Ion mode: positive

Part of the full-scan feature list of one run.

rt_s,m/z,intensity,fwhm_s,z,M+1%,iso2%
1049,560.511,9.5e1,7,-,-,-
1049,265.963,9.3e1,6,-,-,-
1049,545.459,5.5e1,4,-,-,-
1049,406.329,5.0e1,7,-,-,-
1049,713.650,5.0e1,6,-,-,-
1049,399.308,4.5e1,7,-,-,-
1049,642.581,9.2e1,5,-,-,-
1049,535.493,7.5e1,7,-,-,-
1049,508.479,7.3e1,3,-,-,-
1049,541.542,7.0e1,9,-,-,-
1049,532.473,6.6e1,5,-,-,-
1049,496.488,5.7e1,5,-,-,-
1050,482.450,5.2e1,8,-,-,-
1050,490.423,2.6e1,6,-,-,-
1050,563.518,9.2e1,6,-,-,-
1050,561.498,8.2e1,7,-,-,-
1050,669.608,7.3e1,4,-,-,-
1050,720.721,7.1e1,4,-,-,-
1051,510.492,9.3e1,9,-,-,-
1051,560.499,8.7e1,6,-,-,-
1051,547.481,6.4e1,8,-,-,-
1051,498.497,6.0e1,4,-,-,-
1051,742.714,3.7e1,7,-,-,-
1051,1042.807,2.7e1,4,-,-,-
1051,565.541,9.5e1,11,-,-,-
1051,689.649,7.7e1,9,-,-,-
1051,707.696,5.9e1,5,-,-,-
1051,761.734,3.4e1,4,-,-,-
1051,468.449,3.3e1,4,-,-,-
1052,657.589,8.0e1,4,-,-,-
1052,683.611,6.0e1,2,-,-,-
1052,557.466,5.3e1,3,-,-,-
1052,748.753,4.6e1,4,-,-,-
1052,492.452,4.1e1,5,-,-,-
1052,556.447,3.4e1,4,-,-,-
1052,481.425,2.4e1,3,-,-,-
1052,600.535,9.2e1,5,-,-,-
1052,549.507,8.5e1,5,-,-,-
1052,718.700,8.2e1,8,-,-,-
1052,520.481,8.0e1,10,-,-,-
1052,512.513,7.3e1,6,1,39,-
1052,703.630,6.6e1,4,-,-,-
1052,147.931,3.5e1,15,-,-,-
1052,149.931,2.8e1,7,-,-,-
1052,454.423,2.4e1,3,-,-,-
1053,702.675,9.4e1,4,-,-,-
1053,716.683,9.0e1,11,-,-,-
1053,586.529,9.0e1,7,-,-,-
1053,567.557,8.9e1,10,-,-,-
1053,684.627,7.8e1,5,-,-,-
1053,700.676,7.4e1,4,-,-,-
1053,546.496,7.3e1,5,-,-,-
1053,496.481,6.3e1,7,-,-,-
1053,493.455,3.4e1,9,-,-,-
1053,774.697,3.3e1,5,-,-,-
1053,686.652,9.6e1,5,-,-,-
1053,680.692,9.1e1,4,-,-,-
1053,551.524,8.9e1,5,-,-,-
1053,499.506,3.2e1,6,-,-,-
1053,768.680,3.1e1,7,-,-,-
1054,685.602,6.4e1,3,-,-,-
1054,464.409,2.7e1,3,-,-,-
1054,549.514,7.8e1,3,-,-,-
1054,506.466,4.8e1,7,-,-,-
1054,776.751,3.0e1,4,-,-,-
1055,492.463,4.3e1,4,-,-,-
1055,560.506,9.0e1,7,-,-,-
1055,553.526,8.0e1,4,-,-,-
1055,532.469,5.9e1,4,-,-,-
1055,105.950,1.9e1,3,-,-,-
1056,641.556,7.0e1,6,-,-,-
1056,103.957,4.2e1,15,-,-,-
1056,585.502,6.0e1,4,-,-,-
1056,686.435,4.2e1,9,-,-,-
1056,488.400,2.6e1,6,-,-,-
1056,514.505,2.6e1,5,-,-,-
1057,525.510,4.8e1,5,-,-,-
1057,683.579,4.7e1,5,-,-,-
1057,421.327,4.6e1,5,-,-,-
1057,393.302,3.8e1,4,-,-,-
1057,515.401,2.1e1,3,-,-,-
1057,605.890,5.9e1,4,-,-,-
1057,294.941,2.6e1,5,-,-,-
1058,702.638,7.3e1,4,-,-,-
1058,809.845,6.0e1,10,-,-,-
1058,742.700,3.6e1,5,-,-,-
1058,1450.679,4.9e1,5,-,-,-
1058,624.839,2.3e1,3,-,-,-
1059,549.502,6.9e1,4,-,-,-
1059,469.915,6.7e1,4,-,-,-
1059,940.824,3.7e1,4,-,-,-
1059,573.501,7.1e1,5,-,-,-
1059,508.482,6.2e1,6,-,-,-
1059,726.704,4.1e1,5,-,-,-
1059,1006.762,3.9e1,4,-,-,-
1060,688.645,9.3e1,5,-,-,-
1060,870.788,4.3e1,6,-,-,-
1060,656.589,8.7e1,7,-,-,-
1060,1246.759,8.4e1,6,-,-,-
1060,558.497,4.7e1,5,-,-,-
1060,907.833,3.4e1,6,-,-,-
1061,565.537,9.0e1,8,-,-,-
1061,524.506,7.9e1,5,-,-,-
1061,796.741,2.6e1,5,-,-,-
1061,227.957,2.1e1,4,-,-,-
1061,574.534,9.1e1,5,-,-,-
1061,563.513,8.0e1,5,-,-,-
1061,1314.717,7.5e1,3,-,-,-
1061,520.478,6.3e1,3,-,-,-
1061,1217.739,4.4e1,4,-,-,-
1061,787.801,3.4e1,4,-,-,-
1062,712.636,5.0e1,6,-,-,-
1062,709.720,2.6e1,5,-,-,-
1062,485.381,2.3e1,4,-,-,-
1062,533.458,5.0e1,3,-,-,-
1063,673.877,5.1e1,3,-,-,-
1063,421.330,4.0e1,7,-,-,-
1063,736.638,3.9e1,4,-,-,-
1063,680.679,8.9e1,3,-,-,-
1063,585.491,4.8e1,5,-,-,-
1063,506.464,4.6e1,4,-,-,-
1063,401.924,3.9e1,6,-,-,-
1063,530.453,3.5e1,3,-,-,-
1063,446.876,2.1e1,4,-,-,-
1064,642.588,9.2e1,6,-,-,-
1064,534.495,8.4e1,7,-,-,-
1064,673.614,8.0e1,6,-,-,-
1064,700.651,7.7e1,4,-,-,-
1064,510.481,6.8e1,5,-,-,-
1064,714.657,5.8e1,4,-,-,-
1064,683.618,6.3e1,8,-,-,-
1064,469.924,6.1e1,7,-,-,-
1064,523.486,5.9e1,9,-,-,-
1064,1314.777,4.1e1,3,-,-,-
1064,945.849,3.5e1,6,-,-,-
1064,468.443,3.1e1,3,-,-,-
1065,527.410,2.4e1,4,-,-,-
1065,656.609,8.5e1,6,-,-,-
1065,520.471,7.4e1,3,-,-,-
1065,668.609,6.9e1,5,-,-,-
1066,671.608,9.3e1,8,-,-,-
1066,628.562,8.8e1,8,-,-,-
1066,522.492,8.5e1,3,-,-,-
1066,115.085,8.3e1,7,-,-,-
1066,691.662,8.0e1,5,-,-,-
1066,549.509,7.7e1,5,-,-,-
1066,129.988,3.9e1,6,-,-,-
1066,524.498,9.1e1,6,-,-,-
1066,574.522,8.4e1,4,-,-,-
1066,570.573,8.0e1,8,-,-,-
1066,533.472,6.6e1,5,-,-,-
1066,547.478,6.2e1,5,-,-,-
1066,712.646,5.8e1,3,-,-,-
1066,759.734,2.8e1,4,-,-,-
1067,524.510,9.5e1,7,-,-,-
1067,539.531,7.2e1,7,-,-,-
1067,597.608,6.1e1,4,-,-,-
1067,525.495,5.5e1,5,-,-,-
1070,525.715,5.3e1,4,-,-,-
1070,127.969,3.4e1,6,-,-,-
1070,406.789,4.6e1,4,-,-,-
1071,230.878,3.6e1,4,-,-,-
1072,147.971,8.9e1,12,-,-,-
1072,163.994,5.7e1,8,-,-,-
1072,109.019,3.1e1,12,-,-,-
1072,298.868,1.7e1,5,-,-,-
1072,445.808,1.6e1,3,-,-,-
1073,112.958,5.3e1,8,-,-,-
1073,201.001,3.9e1,5,-,-,-
1073,141.004,2.1e1,4,-,-,-
1074,144.988,5.3e1,10,-,-,-
1074,296.861,5.2e1,4,-,-,-
1074,173.959,2.1e1,3,-,-,-
1074,117.931,1.7e1,5,-,-,-
1074,110.521,5.7e1,10,-,-,-
1074,145.931,4.1e1,4,-,-,-
1075,273.898,3.1e1,3,-,-,-
1075,176.956,1.8e1,5,-,-,-
1075,499.680,1.6e1,5,-,-,-
1075,126.965,4.6e1,5,-,-,-
1076,453.774,5.9e1,8,-,-,-
1076,138.996,5.8e1,7,-,-,-
1076,256.890,5.3e1,3,-,-,-
1076,171.998,7.6e1,7,-,-,-
1076,480.725,4.0e1,5,-,-,-
1076,301.873,2.6e1,4,-,-,-
1077,114.967,8.3e1,12,-,-,-
1077,156.971,5.1e1,5,-,-,-
1077,527.667,1.3e1,5,-,-,-
1078,103.958,1.2e1,5,-,-,-
1079,183.986,3.0e1,5,-,-,-
1079,398.757,2.4e1,3,-,-,-
1079,163.988,2.3e1,4,-,-,-
1079,155.979,3.0e1,6,-,-,-
1079,185.913,2.1e1,4,-,-,-
1079,269.892,1.4e1,5,-,-,-
1080,414.743,7.1e1,10,-,-,-
1080,125.470,2.8e1,11,-,-,-
1080,607.643,2.7e1,4,-,-,-
1080,277.874,2.2e1,4,-,-,-
